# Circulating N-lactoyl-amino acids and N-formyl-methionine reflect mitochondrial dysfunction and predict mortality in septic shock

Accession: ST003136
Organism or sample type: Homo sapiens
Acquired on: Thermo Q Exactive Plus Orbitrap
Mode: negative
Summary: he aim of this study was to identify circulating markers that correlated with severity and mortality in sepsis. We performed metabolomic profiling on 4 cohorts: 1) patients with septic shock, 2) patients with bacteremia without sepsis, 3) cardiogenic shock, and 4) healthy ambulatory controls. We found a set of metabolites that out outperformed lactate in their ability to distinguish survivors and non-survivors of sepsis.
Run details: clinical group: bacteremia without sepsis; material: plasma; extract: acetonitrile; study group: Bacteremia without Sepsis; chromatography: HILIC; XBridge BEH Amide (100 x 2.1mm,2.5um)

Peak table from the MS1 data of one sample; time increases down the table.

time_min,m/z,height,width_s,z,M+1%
5.17,204.051,1.6e5,14,-,-
5.17,159.030,1.6e5,9,-,-
5.17,86.001,1.2e5,12,-,-
5.17,309.132,1.2e5,8,-,-
5.17,381.102,1.1e5,5,-,-
5.17,92.975,9.2e4,18,-,-
5.19,76.040,7.2e5,12,-,-
5.19,153.017,7.1e5,14,-,-
5.19,553.189,6.1e5,16,-,-
5.19,231.082,4.9e5,12,-,-
5.19,77.016,4.9e5,13,-,-
5.19,99.045,4.3e5,13,-,-
5.19,271.067,4.3e5,12,-,-
5.19,81.035,3.9e5,10,-,-
5.19,91.004,3.6e5,8,-,-
5.19,94.039,3.5e5,13,-,-
5.19,423.969,3.0e5,5,-,-
5.19,267.079,2.9e5,14,-,-
5.19,152.056,2.8e5,7,-,-
5.19,120.045,2.4e5,12,-,-
5.19,133.014,2.1e5,20,-,-
5.19,161.040,2.1e5,8,-,-
5.19,125.053,2.0e5,10,-,-
5.19,207.051,1.8e5,15,-,-
5.19,205.052,1.7e5,15,-,-
5.19,86.052,1.6e5,12,-,-
5.19,107.042,1.5e5,12,-,-
5.19,151.059,1.4e5,9,-,-
5.19,91.059,1.3e5,12,-,-
5.19,76.028,1.3e5,12,-,-
5.19,381.150,1.3e5,12,-,-
5.19,193.035,1.1e5,18,-,-
5.21,324.073,6.9e5,5,-,-
5.21,375.130,3.5e5,15,-,-
5.21,183.061,2.6e5,7,-,-
5.21,112.986,2.5e5,6,-,-
5.21,179.138,2.1e5,9,-,-
5.21,215.068,1.9e5,7,-,-
5.21,303.112,1.9e5,10,-,-
5.21,371.126,1.8e5,16,-,-
5.21,171.027,1.8e5,15,-,-
5.21,552.192,1.8e5,15,-,-
5.21,185.162,1.4e5,9,-,-
5.21,89.053,1.4e5,9,-,-
5.21,114.992,1.0e5,12,-,-
5.21,113.993,1.0e5,10,-,-
5.21,546.173,9.6e4,8,-,-
5.23,259.077,6.6e5,15,-,-
5.23,135.025,6.3e5,8,-,-
5.23,135.037,5.1e5,5,-,-
5.23,213.059,4.2e5,7,-,-
5.23,193.072,3.6e5,9,-,-
5.23,282.120,3.6e5,5,-,-
5.23,162.041,3.5e5,13,-,-
5.23,288.140,2.8e5,5,-,-
5.23,303.090,1.7e5,8,-,-
5.23,306.101,1.4e5,7,-,-
5.23,139.043,8.1e4,7,-,-
5.25,319.067,7.5e5,6,-,-
5.25,132.067,3.3e5,6,-,-
5.25,217.108,2.5e5,5,-,-
5.25,135.041,1.2e5,11,-,-
5.25,114.936,1.1e5,14,-,-
5.25,159.066,7.6e4,9,-,-
5.25,222.070,6.6e4,8,-,-
5.25,122.024,5.7e4,12,-,-
5.27,145.014,8.4e5,6,-,-
5.27,353.105,7.6e5,6,-,-
5.27,271.006,6.1e5,6,-,-
5.27,427.125,4.0e5,6,-,-
5.27,353.009,2.6e5,6,-,-
5.27,158.082,2.4e5,7,-,-
5.27,250.027,1.7e5,6,-,-
5.27,168.981,1.5e5,5,-,-
5.27,157.037,1.1e5,6,-,-
5.27,174.041,1.0e5,7,-,-
5.27,159.041,1.0e5,6,-,-
5.27,172.025,9.3e4,5,-,-
5.27,413.146,5.7e4,5,-,-
5.29,124.015,8.0e5,5,-,-
5.29,96.021,7.0e5,6,-,-
5.29,183.029,5.4e5,6,-,-
5.29,245.043,4.5e5,6,-,-
5.29,200.986,4.5e5,5,-,-
5.29,256.991,4.4e5,6,-,-
5.29,230.103,4.1e5,5,-,-
5.29,563.015,1.6e5,5,-,-
5.29,248.973,1.5e5,31,-,-
5.29,287.089,1.5e5,6,-,-
5.29,225.088,1.2e5,6,-,-
5.29,195.051,1.1e5,23,-,-
5.29,143.071,9.3e4,17,-,-
5.29,126.905,7.4e4,7,-,-
5.29,199.170,7.2e4,12,-,-
5.29,157.087,6.3e4,12,-,-
5.29,156.001,5.9e4,7,-,-
5.29,127.015,5.5e4,15,-,-
5.31,737.052,5.1e5,5,-,-
5.31,278.981,4.1e5,5,-,-
5.31,372.042,4.0e5,5,-,-
5.31,373.005,2.5e5,5,-,-
5.31,285.002,2.3e5,6,-,-
5.31,117.929,2.2e5,6,-,-
5.31,386.060,1.7e5,4,-,-
5.31,112.999,1.5e5,6,-,-
5.31,283.264,1.3e5,12,-,-
5.31,134.895,1.2e5,5,-,-
5.31,324.093,9.6e4,5,-,-
5.31,199.007,9.2e4,20,-,-
5.31,143.108,8.0e4,11,-,-
5.31,189.040,7.8e4,5,-,-
5.31,138.020,5.6e4,11,-,-
5.31,430.050,4.8e4,7,-,-
5.33,189.003,5.4e5,7,-,-
5.33,529.250,5.3e5,4,-,-
5.33,328.103,4.2e5,5,-,-
5.33,415.184,3.4e5,5,-,-
5.33,211.028,2.5e5,7,-,-
5.33,293.114,2.2e5,5,-,-
5.33,239.004,1.8e5,5,-,-
5.33,234.976,1.3e5,17,-,-
5.33,156.012,9.3e4,15,-,-
5.33,106.041,6.9e4,14,-,-
5.33,84.029,4.9e4,10,-,-
5.35,147.030,6.5e5,8,-,-
5.35,135.035,4.8e5,10,-,-
5.35,85.004,4.6e5,5,-,-
5.35,160.062,3.6e5,5,-,-
5.35,374.129,2.7e5,5,-,-
5.35,337.095,1.1e5,6,-,-
5.35,135.039,1.0e5,8,-,-
5.37,88.041,4.5e5,7,-,-
5.37,253.057,4.3e5,7,-,-
5.37,365.140,4.1e5,5,-,-
5.37,359.120,3.2e5,6,-,-
5.37,394.135,2.8e5,4,-,-
5.37,148.053,1.5e5,4,-,-
5.37,264.998,1.4e5,6,-,-
5.37,100.004,9.1e4,11,-,-
5.39,236.861,3.3e5,4,-,-
5.39,264.073,1.4e5,7,-,-
5.39,98.949,9.5e4,8,-,-
5.41,269.088,1.8e5,4,-,-
5.41,183.060,8.8e4,5,-,-
5.41,492.837,6.4e4,6,-,-
5.41,134.047,4.4e4,11,-,-
5.43,343.074,6.8e5,6,-,-
5.43,181.072,2.9e5,6,-,-
5.43,200.033,2.6e5,6,-,-
5.43,435.031,1.9e5,6,-,-
5.43,441.051,1.5e5,7,-,-
5.43,546.823,7.0e4,16,-,-
5.43,102.064,6.9e4,15,-,-
5.45,156.924,7.4e5,6,-,-
5.45,187.001,3.9e5,7,-,-
5.45,190.011,3.8e5,7,-,-
5.45,238.093,2.5e5,8,-,-
5.45,277.033,2.4e5,7,-,-
5.45,157.020,2.2e5,9,-,-
5.45,168.991,1.7e5,8,-,-
5.45,233.007,1.6e5,7,-,-
5.45,217.012,1.4e5,6,-,-
5.45,244.113,1.4e5,14,-,-
5.45,283.053,1.2e5,6,-,-
5.45,181.002,1.0e5,10,-,-
5.45,221.025,7.6e4,5,-,-
5.45,215.015,6.6e4,7,-,-
5.45,89.023,5.5e4,6,-,-
5.45,490.914,4.6e4,6,-,-
5.47,336.971,6.9e5,7,1,10
5.47,238.994,5.3e5,7,-,-
5.47,784.788,4.6e5,7,-,-
5.47,132.946,3.6e5,13,-,-
5.47,338.929,3.5e5,9,-,-
5.47,648.853,2.9e5,12,-,-
5.47,786.787,2.3e5,6,-,-
5.47,650.852,2.1e5,8,-,-
5.47,532.925,1.7e5,7,-,-
5.47,436.946,1.2e5,5,-,-
5.47,258.964,1.1e5,10,-,-
5.47,391.896,1.1e5,10,-,-
5.47,438.905,8.1e4,5,-,-
5.47,230.043,8.1e4,5,-,-
5.47,258.945,7.6e4,13,-,-
5.47,296.919,7.1e4,6,-,-
5.47,130.931,5.9e4,20,-,-
5.47,72.970,5.2e4,8,-,-
5.49,452.902,8.7e5,10,1,11
5.49,335.930,8.7e5,10,1,7
5.49,588.834,8.0e5,8,1,12
5.49,490.857,7.1e5,13,-,-
5.49,550.878,5.9e5,9,1,11
5.49,744.853,5.0e5,7,-,-
5.49,434.948,4.9e5,6,-,-
5.49,454.919,4.8e5,6,-,-
5.49,97.977,4.8e5,13,-,-
5.49,356.940,4.2e5,9,-,-
5.49,354.925,4.0e5,12,-,-
5.49,433.907,3.9e5,7,-,-
5.49,604.865,3.3e5,8,-,-
